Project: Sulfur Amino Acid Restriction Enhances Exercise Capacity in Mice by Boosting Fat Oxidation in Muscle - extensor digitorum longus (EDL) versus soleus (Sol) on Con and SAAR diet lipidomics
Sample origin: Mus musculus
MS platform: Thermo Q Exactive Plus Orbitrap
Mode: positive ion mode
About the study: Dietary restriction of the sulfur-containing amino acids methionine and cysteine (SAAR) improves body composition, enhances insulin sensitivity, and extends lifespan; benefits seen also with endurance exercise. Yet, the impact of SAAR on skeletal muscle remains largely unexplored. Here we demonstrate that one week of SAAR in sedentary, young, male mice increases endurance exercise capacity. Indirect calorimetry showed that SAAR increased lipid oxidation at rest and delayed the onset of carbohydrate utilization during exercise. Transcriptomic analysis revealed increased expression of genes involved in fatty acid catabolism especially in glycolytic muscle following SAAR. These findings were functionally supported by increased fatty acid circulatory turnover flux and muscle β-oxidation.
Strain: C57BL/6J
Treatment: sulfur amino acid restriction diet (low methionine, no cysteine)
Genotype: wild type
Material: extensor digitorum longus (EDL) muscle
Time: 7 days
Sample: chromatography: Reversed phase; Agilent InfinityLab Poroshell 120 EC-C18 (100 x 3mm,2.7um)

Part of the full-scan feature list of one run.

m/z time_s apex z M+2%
466.389 441 3.4e5 - -
406.280 441 3.1e5 - -
393.300 441 3.1e5 - -
510.379 441 2.9e5 - -
336.225 441 2.7e5 - -
524.395 441 2.7e5 - -
462.269 441 2.6e5 - -
434.326 441 2.6e5 - -
554.405 441 2.5e5 - -
610.380 441 2.5e5 - -
500.337 441 2.4e5 - -
632.437 441 2.3e5 - -
720.453 441 2.2e5 - -
269.175 441 2.1e5 - -
289.216 443 1.9e6 - -
382.295 443 1.7e6 1 -
339.253 443 1.6e6 1 -
394.331 443 1.4e6 1 -
438.357 443 1.2e6 1 -
424.342 443 8.7e5 - -
408.347 443 8.2e5 - -
695.449 443 7.3e5 - -
448.269 443 7.1e5 - -
468.389 443 6.2e5 - -
384.310 443 5.8e5 - -
431.243 443 5.8e5 - -
379.284 443 5.5e5 - -
472.363 443 5.3e5 - -
422.274 443 5.0e5 - -
470.369 443 3.9e5 - -
369.300 443 3.9e5 - -
380.316 443 3.3e5 - -
366.300 443 3.1e5 - -
704.515 443 3.1e5 - -
568.421 443 2.3e5 - -
454.389 444 1.4e6 1 -
361.235 444 1.1e6 - -
333.206 444 1.1e6 1 -
261.148 444 7.8e5 - -
356.279 444 7.5e5 - -
400.342 444 6.1e5 - -
420.347 444 5.2e5 - -
906.672 444 5.1e5 1 -
377.266 444 5.0e5 - -
486.379 444 4.9e5 - -
424.363 444 4.7e5 - -
279.196 444 4.5e5 - -
380.337 444 3.6e5 - -
422.363 444 3.5e5 - -
426.342 444 3.3e5 - -
253.143 444 2.9e5 - -
424.305 444 2.7e5 - -
363.310 444 2.7e5 - -
572.416 444 2.6e5 - -
413.345 444 2.2e5 - -
692.458 444 2.1e5 - -
255.232 445 6.5e5 - -
660.489 445 3.9e5 - -
445.223 445 3.8e5 - -
297.082 445 3.1e5 - -
423.241 445 3.0e5 - -
336.310 445 2.7e5 - -
423.310 445 2.7e5 - -
602.427 445 2.6e5 - -
676.427 445 2.6e5 - -
586.432 445 2.4e5 - -
440.337 447 1.0e6 1 -
428.373 447 7.1e5 - -
311.258 447 6.7e5 - -
291.268 447 6.2e5 - -
309.279 447 6.1e5 - -
275.237 447 5.8e5 - -
382.331 447 2.5e5 - -
287.200 448 1.6e6 1 -
323.258 448 9.7e5 - -
376.284 448 7.7e5 - -
350.269 448 6.4e5 - -
616.463 448 5.5e5 - -
382.316 448 3.7e5 - -
322.238 448 3.5e5 - -
752.515 448 2.6e5 - -
365.289 448 2.4e5 - -
524.358 448 2.4e5 - -
372.274 448 2.3e5 - -
376.233 450 1.4e6 - -
307.263 450 1.3e6 1 -
358.295 450 1.2e6 1 -
269.190 450 1.1e6 1 -
325.273 450 1.1e6 - -
329.174 450 8.5e5 - -
392.316 450 7.2e5 - -
284.177 450 6.3e5 - -
335.258 450 5.1e5 - -
403.201 450 4.4e5 - -
364.284 450 4.4e5 - -
257.153 450 4.2e5 - -
708.489 450 3.8e5 - -
363.251 450 3.3e5 - -
267.174 451 1.2e6 1 -
309.326 451 8.4e5 - -
406.331 451 5.9e5 - -
414.357 451 5.1e5 - -
380.279 451 5.0e5 - -
496.400 451 4.2e5 - -
964.714 451 3.0e5 - -
331.227 451 2.0e5 - -
275.164 452 1.8e6 1 -
315.156 452 1.8e6 1 12
327.078 452 1.7e6 1 -
366.264 452 1.4e6 - -
483.272 452 1.2e6 - -
301.180 452 1.1e6 1 -
338.232 452 1.1e6 1 -
267.232 452 8.1e5 - -
422.326 452 7.6e5 1 -
572.437 452 7.5e5 - -
461.289 452 7.2e5 1 -
425.326 452 6.7e5 - -
362.269 452 6.3e5 - -
307.094 452 5.2e5 - -
664.463 452 5.0e5 - -
542.405 452 3.8e5 - -
342.300 452 3.0e5 - -
560.395 452 2.7e5 - -
314.183 452 2.1e5 - -
416.337 454 1.0e6 - -
327.159 454 9.6e5 - -
498.415 454 5.3e5 1 -
524.431 454 4.3e5 - -
344.185 454 3.9e5 - -
419.242 454 3.7e5 - -
510.415 454 3.6e5 - -
295.310 454 3.4e5 - -
446.326 454 3.3e5 - -
407.278 454 2.9e5 - -
516.390 454 2.7e5 - -
321.263 454 2.5e5 - -
540.353 454 2.4e5 - -
377.236 454 2.4e5 - -
450.255 454 2.3e5 - -
347.257 454 2.2e5 - -
422.224 455 1.1e6 1 -
528.411 455 8.7e5 1 -
620.437 455 5.9e5 1 -
348.238 455 5.7e5 - -
471.214 455 4.3e5 - -
448.240 455 4.1e5 - -
386.326 455 3.6e5 - -
325.179 455 3.4e5 - -
738.391 455 2.3e5 - -
898.610 455 2.2e5 - -
508.400 455 2.2e5 - -
436.240 457 6.3e5 - -
288.253 457 4.2e5 - -
293.211 457 3.2e5 - -
296.193 457 2.8e5 - -
338.240 457 2.6e5 - -
326.277 457 2.4e5 - -
397.295 457 2.3e5 - -
404.300 457 2.3e5 - -
349.135 457 2.2e5 - -
484.399 458 5.2e5 - -
436.378 458 3.7e5 - -
718.531 458 2.5e5 - -
329.208 458 2.2e5 - -
484.384 459 9.7e5 1 -
277.216 459 7.7e5 1 -
576.411 459 6.8e5 1 -
410.363 459 6.4e5 1 -
424.378 459 5.6e5 - -
854.583 459 4.5e5 1 -
251.237 459 4.0e5 - -
368.352 459 2.9e5 - -
303.159 459 2.1e5 - -
371.326 461 1.2e6 1 -
298.347 461 1.1e6 1 -
388.211 461 1.1e6 - -
416.243 461 9.5e5 1 -
810.557 461 6.8e5 1 -
707.283 461 3.9e5 - -
311.201 461 2.6e5 - -
381.110 461 2.4e5 - -
427.269 461 2.3e5 - -
268.263 461 2.2e5 - -
388.306 461 2.1e5 - -
440.358 462 1.0e6 1 -
498.400 462 1.0e6 1 34
343.154 462 5.5e5 - -
339.193 462 4.9e5 - -
674.505 462 3.1e5 - -
430.259 462 2.5e5 - -
532.385 464 7.3e5 - -
257.190 464 4.6e5 - -
540.426 464 3.0e5 - -
279.174 464 2.7e5 - -
282.279 464 2.6e5 - -
299.141 464 2.6e5 - -
376.321 464 2.2e5 - -
530.405 464 2.1e5 - -
442.352 465 1.8e6 1 -
766.531 465 1.2e6 1 -
319.263 465 4.6e5 - -
360.238 465 4.5e5 - -
270.315 465 3.5e5 - -
570.437 465 2.7e5 - -
497.318 466 1.2e6 1 33
369.203 466 7.7e5 - -
546.285 466 7.7e5 1 -
360.217 466 7.6e5 - -
336.253 466 4.6e5 - -
250.188 466 4.2e5 - -
630.479 466 4.2e5 - -
407.315 466 3.9e5 - -
526.410 466 3.6e5 - -
430.352 466 3.1e5 - -
554.441 466 2.9e5 - -
551.240 466 2.5e5 - -
367.320 466 2.5e5 - -
327.289 466 2.4e5 - -
651.366 468 1.5e6 1 -
722.505 468 1.5e6 1 -
629.383 468 1.4e6 1 -
352.248 468 1.1e6 - -
488.358 468 8.6e5 1 -
341.208 468 8.6e5 1 -
384.347 468 7.9e5 1 -
341.352 468 7.2e5 1 -
296.222 468 5.6e5 - -
396.332 468 5.6e5 - -
531.271 468 5.4e5 - -
363.206 468 5.1e5 - -
418.331 468 5.0e5 - -
359.159 468 3.7e5 - -
402.357 468 3.6e5 - -
480.405 468 3.1e5 - -
375.253 468 3.1e5 - -
405.298 468 3.0e5 - -
381.384 468 2.8e5 - -
302.269 468 2.3e5 - -
438.394 469 1.3e6 1 -
426.394 469 1.2e6 1 -
414.300 469 1.1e6 1 -
361.271 469 7.1e5 - -
309.160 469 6.3e5 - -
341.305 469 6.0e5 - -
376.233 469 5.7e5 - -
440.410 469 5.3e5 - -
586.453 469 5.0e5 - -
343.190 469 4.6e5 - -
372.347 469 4.4e5 - -
290.219 469 4.2e5 - -
398.363 469 4.0e5 - -
359.258 469 3.8e5 - -
383.315 469 3.7e5 - -
360.253 469 3.6e5 - -
458.384 469 3.0e5 - -
568.457 469 2.3e5 - -
253.252 469 2.3e5 - -
820.599 469 2.1e5 - -
313.216 471 1.9e6 1 -
494.324 471 6.4e5 1 -
449.287 471 2.7e5 - -
416.316 471 2.6e5 - -
251.154 471 2.6e5 - -
544.421 471 2.3e5 - -
542.442 471 2.3e5 - -
435.347 471 2.1e5 - -
486.415 471 2.1e5 - -
678.478 472 1.9e6 1 8
556.442 472 1.5e6 1 13
293.208 472 9.2e5 - -
444.332 472 8.6e5 1 -
448.342 472 8.5e5 1 -
251.179 472 5.2e5 - -
335.279 472 4.5e5 - -
334.191 472 4.3e5 - -
360.362 472 4.1e5 - -
297.082 472 3.8e5 - -
514.410 472 3.6e5 - -
351.193 472 3.3e5 - -
421.232 472 3.2e5 - -
335.294 472 3.0e5 - -
516.366 472 2.8e5 - -
494.420 472 2.3e5 - -
354.336 472 2.2e5 - -
486.356 473 1.1e6 1 -
374.290 473 7.8e5 - -
275.200 473 7.3e5 - -
542.426 473 5.7e5 - -
498.356 473 4.3e5 - -
500.371 473 4.3e5 - -
359.211 473 4.2e5 - -
776.573 473 3.2e5 - -
305.160 473 2.9e5 - -
314.277 473 2.7e5 - -
421.331 473 2.5e5 - -
352.305 473 2.3e5 - -
738.442 473 2.3e5 - -
512.301 475 1.7e6 1 -
743.419 475 1.6e6 1 -
448.327 475 1.5e6 - -
378.248 475 6.4e5 - -
273.185 475 5.7e5 - -
348.238 475 5.3e5 - -
420.295 475 5.0e5 - -
517.256 475 4.2e5 - -
462.342 475 3.5e5 - -
346.237 475 2.1e5 - -
695.340 476 9.6e5 1 -
316.284 476 8.7e5 - -
409.331 476 7.2e5 1 -
732.547 476 6.1e5 1 -
423.347 476 5.1e5 - -
399.178 476 4.9e5 - -
333.242 476 3.6e5 - -
386.232 476 3.3e5 - -
327.159 476 3.1e5 - -
322.245 476 2.3e5 - -
647.261 478 8.0e5 - -
468.405 478 5.8e5 1 -
400.306 478 5.6e5 - -
642.342 478 5.5e5 1 -
351.099 478 5.3e5 - -
411.346 478 3.9e5 - -
369.300 478 3.1e5 - -
405.261 478 2.7e5 - -
499.403 478 2.3e5 - -
639.365 479 1.8e6 1 -
687.444 479 1.4e6 1 -
313.274 479 1.2e6 - -
482.420 479 5.2e5 1 -
395.315 479 4.2e5 - -
380.258 479 3.9e5 - -
528.426 479 3.5e5 - -
950.524 479 2.9e5 - -
383.279 479 2.7e5 - -
613.277 479 2.1e5 - -
631.470 480 1.8e6 1 -
301.141 480 1.5e6 1 -
688.520 480 9.6e5 1 -
496.436 480 9.0e5 1 -
414.357 480 7.4e5 1 -
544.340 480 6.6e5 1 -
351.308 480 5.7e5 - -
442.389 480 5.2e5 - -
470.420 480 4.7e5 1 -
343.203 480 4.6e5 - -
605.381 480 4.1e5 1 -
406.359 480 3.2e5 - -
542.322 480 2.5e5 - -
355.320 480 2.1e5 - -
678.254 480 2.1e5 - -
461.289 480 2.1e5 - -
378.264 480 2.0e5 - -
454.374 482 7.8e5 1 -
354.264 482 5.5e5 - -
419.313 482 4.4e5 - -
318.206 482 4.3e5 - -
279.159 482 2.2e5 - -
345.242 482 2.1e5 - -
644.494 483 1.5e6 1 -
356.279 483 7.3e5 - -
966.519 483 6.3e5 1 -
574.316 483 6.3e5 1 -
353.305 483 5.2e5 1 -
474.358 483 3.9e5 - -
384.274 483 2.0e5 - -
357.347 485 1.5e6 1 -
351.325 485 5.7e5 1 -
356.352 485 5.1e5 - -
365.305 485 5.1e5 - -
333.315 485 4.4e5 - -
391.320 485 2.7e5 - -
258.242 485 2.6e5 - -
556.457 485 2.4e5 - -
468.441 485 2.2e5 - -
935.532 486 5.6e5 - -
512.431 486 4.0e5 - -
361.191 486 3.7e5 - -
450.357 486 3.2e5 - -
294.211 486 2.0e5 - -
255.210 487 1.5e6 1 -
390.336 487 6.3e5 1 -
296.295 487 6.1e5 1 -
410.347 487 6.0e5 - -
636.387 487 4.6e5 1 -
329.174 487 3.3e5 - -
402.336 487 3.1e5 - -
316.227 487 2.7e5 - -
598.468 487 2.1e5 - -
708.468 487 2.1e5 - -
297.279 489 1.9e6 1 -
367.320 489 1.1e6 1 -
253.216 489 8.0e5 1 -
349.310 489 7.8e5 1 -
311.200 489 5.3e5 - -
265.195 489 4.4e5 - -
702.400 489 4.1e5 1 -
376.321 489 3.7e5 - -
491.254 489 3.3e5 - -
